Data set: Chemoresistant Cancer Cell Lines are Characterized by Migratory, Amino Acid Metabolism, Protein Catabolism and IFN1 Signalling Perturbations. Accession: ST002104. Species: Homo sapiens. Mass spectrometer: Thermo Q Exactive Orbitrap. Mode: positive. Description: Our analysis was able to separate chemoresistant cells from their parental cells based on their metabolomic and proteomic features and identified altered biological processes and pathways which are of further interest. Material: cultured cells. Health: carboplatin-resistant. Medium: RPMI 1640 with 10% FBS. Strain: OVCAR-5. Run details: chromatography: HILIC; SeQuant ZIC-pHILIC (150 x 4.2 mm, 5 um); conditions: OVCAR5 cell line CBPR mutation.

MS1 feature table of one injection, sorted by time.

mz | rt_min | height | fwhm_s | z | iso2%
212.842 | 18.81 | 2.8e6 | 11 | - | -
492.303 | 18.81 | 2.3e6 | 67 | - | -
174.887 | 18.81 | 2.0e6 | 11 | - | -
288.007 | 18.81 | 7.8e5 | 53 | - | -
268.808 | 18.82 | 1.5e6 | 12 | - | -
214.840 | 18.82 | 6.9e5 | 10 | - | -
372.752 | 18.84 | 9.0e5 | 46 | - | -
138.920 | 18.85 | 3.3e6 | 62 | - | -
676.656 | 18.85 | 1.0e6 | 47 | - | -
265.131 | 18.87 | 3.1e6 | 59 | - | -
438.788 | 18.89 | 3.4e6 | 48 | - | -
145.002 | 18.89 | 2.1e6 | 4 | - | -
340.829 | 18.89 | 1.5e6 | 47 | - | -
140.918 | 18.90 | 6.7e5 | 40 | - | -
718.470 | 18.92 | 1.6e6 | 67 | - | -
414.743 | 18.92 | 1.1e6 | 40 | - | -
243.981 | 18.92 | 1.0e6 | 57 | - | -
145.005 | 18.93 | 2.3e6 | 7 | - | -
411.189 | 18.93 | 1.8e6 | 77 | - | -
144.963 | 18.93 | 1.8e6 | 3 | - | -
478.743 | 18.93 | 1.2e6 | 43 | - | -
144.955 | 18.93 | 7.2e5 | 7 | - | -
360.814 | 18.93 | 5.9e5 | 62 | - | -
876.567 | 18.93 | 5.9e5 | 47 | - | -
476.744 | 18.95 | 2.5e6 | 47 | - | -
538.745 | 18.95 | 2.4e6 | 42 | - | -
278.829 | 18.95 | 1.8e6 | 52 | - | -
234.840 | 18.95 | 1.5e6 | 48 | - | -
238.876 | 18.95 | 1.1e6 | 53 | - | -
576.700 | 18.95 | 8.9e5 | 43 | - | -
678.654 | 18.95 | 7.2e5 | 16 | - | -
578.699 | 18.95 | 5.8e5 | 34 | - | -
638.701 | 18.96 | 2.8e6 | 47 | - | -
316.785 | 18.96 | 2.1e6 | 41 | - | -
378.786 | 18.96 | 1.9e6 | 45 | - | -
540.744 | 18.96 | 1.3e6 | 34 | - | -
640.699 | 18.98 | 1.6e6 | 40 | - | -
472.322 | 18.98 | 7.7e5 | 58 | - | -
146.957 | 18.98 | 7.2e5 | 12 | - | -
168.923 | 18.98 | 6.6e5 | 49 | - | -
452.700 | 18.98 | 5.8e5 | 31 | - | -
440.787 | 18.99 | 1.5e6 | 40 | - | -
370.753 | 18.99 | 1.3e6 | 47 | - | -
738.657 | 18.99 | 1.2e6 | 46 | - | -
493.300 | 18.99 | 9.5e5 | 48 | - | -
740.655 | 18.99 | 8.1e5 | 36 | - | -
252.048 | 19.01 | 1.5e6 | 58 | - | -
145.026 | 19.01 | 7.5e5 | 70 | - | -
198.923 | 19.01 | 6.6e5 | 33 | - | -
360.739 | 19.01 | 6.0e5 | 48 | - | -
180.872 | 19.02 | 1.2e6 | 46 | - | -
146.971 | 19.02 | 8.4e5 | 7 | - | -
378.215 | 19.02 | 6.9e5 | 9 | - | -
144.973 | 19.08 | 1.8e6 | 52 | - | -
838.610 | 19.08 | 8.6e5 | 37 | - | -
776.611 | 19.10 | 6.0e5 | 37 | - | -
260.858 | 19.11 | 7.1e5 | 8 | - | -
840.610 | 19.11 | 6.6e5 | 51 | - | -
145.002 | 19.14 | 2.1e6 | 9 | - | -
215.035 | 19.14 | 5.6e5 | 16 | - | -
147.001 | 19.16 | 8.6e5 | 7 | - | -
146.971 | 19.17 | 7.8e5 | 5 | - | -
315.152 | 19.19 | 5.8e5 | 15 | - | -
322.626 | 19.19 | 5.7e5 | 13 | - | -
144.937 | 19.23 | 7.7e5 | 92 | - | -
146.997 | 19.28 | 8.6e5 | 17 | - | -
146.971 | 19.30 | 7.2e5 | 19 | - | -
144.964 | 19.31 | 1.3e6 | 8 | - | -
146.959 | 19.36 | 8.0e5 | 20 | - | -
145.002 | 19.37 | 1.7e6 | 8 | - | -
144.960 | 19.37 | 1.7e6 | 11 | - | -
144.967 | 19.39 | 1.3e6 | 15 | - | -
599.401 | 19.39 | 1.3e6 | 121 | - | -
146.965 | 19.39 | 5.4e5 | 13 | - | -
106.086 | 19.40 | 1.2e6 | 158 | - | -
145.026 | 19.45 | 7.2e5 | 11 | - | -
144.934 | 19.45 | 7.1e5 | 18 | - | -
340.303 | 19.48 | 5.4e5 | 14 | - | -
145.005 | 19.52 | 1.6e6 | 11 | - | -
617.822 | 19.62 | 9.3e5 | 6 | - | -
618.449 | 19.66 | 6.3e5 | 10 | - | -
705.939 | 19.68 | 8.0e5 | 5 | - | -
714.892 | 19.68 | 5.6e5 | 14 | - | -
714.725 | 19.72 | 6.7e5 | 28 | - | -
711.863 | 19.75 | 9.4e5 | 7 | - | -
145.026 | 19.75 | 6.7e5 | 29 | - | -
766.929 | 19.75 | 6.5e5 | 5 | - | -
706.224 | 19.77 | 9.8e5 | 11 | - | -
617.823 | 19.80 | 1.1e6 | 17 | - | -
413.289 | 19.80 | 5.9e5 | 65 | - | -
600.405 | 19.80 | 5.5e5 | 40 | - | -
712.077 | 19.82 | 1.0e6 | 7 | - | -
146.985 | 19.85 | 1.4e6 | 7 | - | -
618.199 | 19.86 | 1.3e6 | 5 | - | -
144.958 | 19.86 | 8.8e5 | 14 | - | -
146.961 | 19.88 | 8.3e5 | 6 | - | -
617.948 | 19.89 | 1.7e6 | 19 | - | -
453.845 | 19.91 | 2.0e6 | 88 | - | -
146.968 | 19.91 | 8.6e5 | 6 | - | -
766.698 | 19.91 | 7.0e5 | 10 | - | -
618.074 | 19.94 | 1.3e6 | 19 | - | -
711.936 | 19.94 | 6.9e5 | 15 | - | -
144.987 | 19.97 | 3.4e6 | 6 | - | -
144.967 | 19.97 | 1.2e6 | 36 | - | -
766.620 | 19.97 | 6.8e5 | 6 | - | -
706.083 | 19.98 | 9.8e5 | 11 | - | -
145.007 | 19.98 | 7.6e5 | 6 | - | -
300.204 | 19.98 | 6.1e5 | 9 | - | -
498.401 | 19.98 | 5.6e5 | 100 | - | -
147.000 | 20.00 | 9.1e5 | 9 | - | -
144.960 | 20.01 | 2.1e6 | 10 | - | -
145.001 | 20.01 | 2.0e6 | 7 | - | -
146.958 | 20.01 | 8.8e5 | 5 | - | -
146.985 | 20.03 | 1.6e6 | 6 | - | -
144.963 | 20.03 | 1.4e6 | 6 | - | -
712.220 | 20.03 | 9.0e5 | 6 | - | -
766.853 | 20.05 | 7.6e5 | 5 | - | -
712.078 | 20.05 | 5.6e5 | 9 | - | -
618.073 | 20.08 | 1.4e6 | 24 | - | -
351.752 | 20.08 | 7.8e5 | 69 | - | -
146.968 | 20.08 | 7.0e5 | 35 | - | -
709.648 | 20.11 | 7.0e5 | 10 | - | -
621.443 | 20.14 | 1.0e6 | 7 | - | -
144.957 | 20.14 | 5.6e5 | 13 | - | -
617.947 | 20.21 | 1.4e6 | 17 | - | -
360.032 | 20.21 | 7.1e5 | 7 | - | -
712.149 | 20.21 | 6.3e5 | 6 | - | -
621.819 | 20.21 | 5.5e5 | 7 | - | -
369.249 | 20.25 | 1.6e6 | 14 | 1 | -
351.250 | 20.28 | 1.6e6 | 75 | - | -
357.249 | 20.28 | 6.6e5 | 14 | - | -
621.318 | 20.29 | 1.9e6 | 7 | - | -
185.128 | 20.29 | 9.4e5 | 12 | 2 | -
243.158 | 20.29 | 5.4e5 | 16 | - | -
618.199 | 20.32 | 1.1e6 | 9 | - | -
145.002 | 20.35 | 1.7e6 | 15 | - | -
617.823 | 20.35 | 1.3e6 | 8 | - | -
711.935 | 20.35 | 6.9e5 | 8 | - | -
144.963 | 20.37 | 1.2e6 | 19 | - | -
144.928 | 20.37 | 1.1e6 | 39 | - | -
621.569 | 20.37 | 9.4e5 | 17 | - | -
145.005 | 20.39 | 1.7e6 | 5 | - | -
709.934 | 20.39 | 1.5e6 | 38 | - | -
621.193 | 20.39 | 1.2e6 | 17 | 2 | -
285.241 | 20.39 | 1.1e6 | 128 | - | -
147.003 | 20.39 | 7.6e5 | 6 | - | -
828.258 | 20.40 | 6.9e5 | 12 | - | -
709.792 | 20.42 | 1.5e6 | 12 | - | -
710.077 | 20.42 | 1.5e6 | 21 | - | -
145.029 | 20.43 | 6.1e5 | 20 | - | -
144.973 | 20.49 | 1.2e6 | 23 | - | -
242.880 | 20.49 | 5.5e5 | 51 | - | -
144.960 | 20.51 | 1.4e6 | 5 | - | -
147.000 | 20.51 | 6.7e5 | 8 | - | -
244.878 | 20.51 | 6.1e5 | 61 | - | -
706.225 | 20.56 | 7.1e5 | 20 | - | -
705.938 | 20.56 | 6.1e5 | 4 | - | -
766.777 | 20.56 | 5.7e5 | 7 | - | -
828.088 | 20.57 | 9.1e5 | 13 | - | -
710.221 | 20.60 | 1.6e6 | 7 | - | -
145.027 | 20.60 | 5.4e5 | 36 | - | -
144.963 | 20.62 | 9.3e5 | 9 | - | -
164.982 | 20.63 | 1.2e6 | 196 | - | -
128.954 | 20.65 | 9.2e5 | 44 | - | -
104.071 | 20.65 | 6.4e5 | 131 | - | -
710.362 | 20.68 | 7.6e5 | 11 | - | -
710.506 | 20.68 | 5.8e5 | 10 | - | -
144.973 | 20.74 | 1.2e6 | 45 | - | -
701.492 | 20.77 | 6.8e5 | 89 | - | -
618.323 | 20.82 | 6.9e5 | 8 | - | -
144.962 | 20.93 | 1.1e6 | 11 | - | -
166.980 | 20.93 | 1.0e6 | 176 | - | -
162.985 | 20.98 | 2.0e6 | 191 | - | -
144.998 | 20.98 | 7.7e5 | 14 | - | -
139.018 | 20.99 | 8.7e5 | 189 | - | -
475.326 | 21.07 | 1.2e6 | 56 | 1 | -
828.087 | 21.07 | 7.8e5 | 4 | - | -
257.152 | 21.07 | 6.0e5 | 106 | - | -
252.163 | 21.12 | 8.1e5 | 11 | 2 | -
144.963 | 21.13 | 9.8e5 | 25 | - | -
116.090 | 21.13 | 6.5e5 | 7 | - | -
133.086 | 21.13 | 6.1e5 | 13 | - | -
171.053 | 21.15 | 6.4e5 | 11 | - | -
155.079 | 21.18 | 2.4e6 | 13 | 1 | -
344.185 | 21.18 | 2.3e6 | 11 | 1 | -
265.187 | 21.18 | 1.7e6 | 8 | 1 | -
177.061 | 21.19 | 7.2e5 | 10 | - | -
177.087 | 21.21 | 2.4e6 | 12 | - | -
97.991 | 21.21 | 7.4e5 | 150 | - | -
134.094 | 21.21 | 6.9e5 | 15 | - | -
343.646 | 21.30 | 8.4e5 | 61 | 2 | -
343.145 | 21.40 | 2.8e6 | 68 | - | -
161.128 | 21.41 | 3.5e6 | 13 | 1 | -
144.963 | 21.51 | 6.0e5 | 7 | - | -
141.114 | 21.57 | 1.6e6 | 99 | - | -
142.948 | 21.68 | 8.4e5 | 39 | - | -
189.135 | 21.80 | 1.1e6 | 15 | - | -
234.077 | 21.85 | 1.7e6 | 120 | - | -
169.095 | 21.90 | 2.1e6 | 16 | 1 | 7
250.052 | 21.90 | 6.1e5 | 20 | - | -
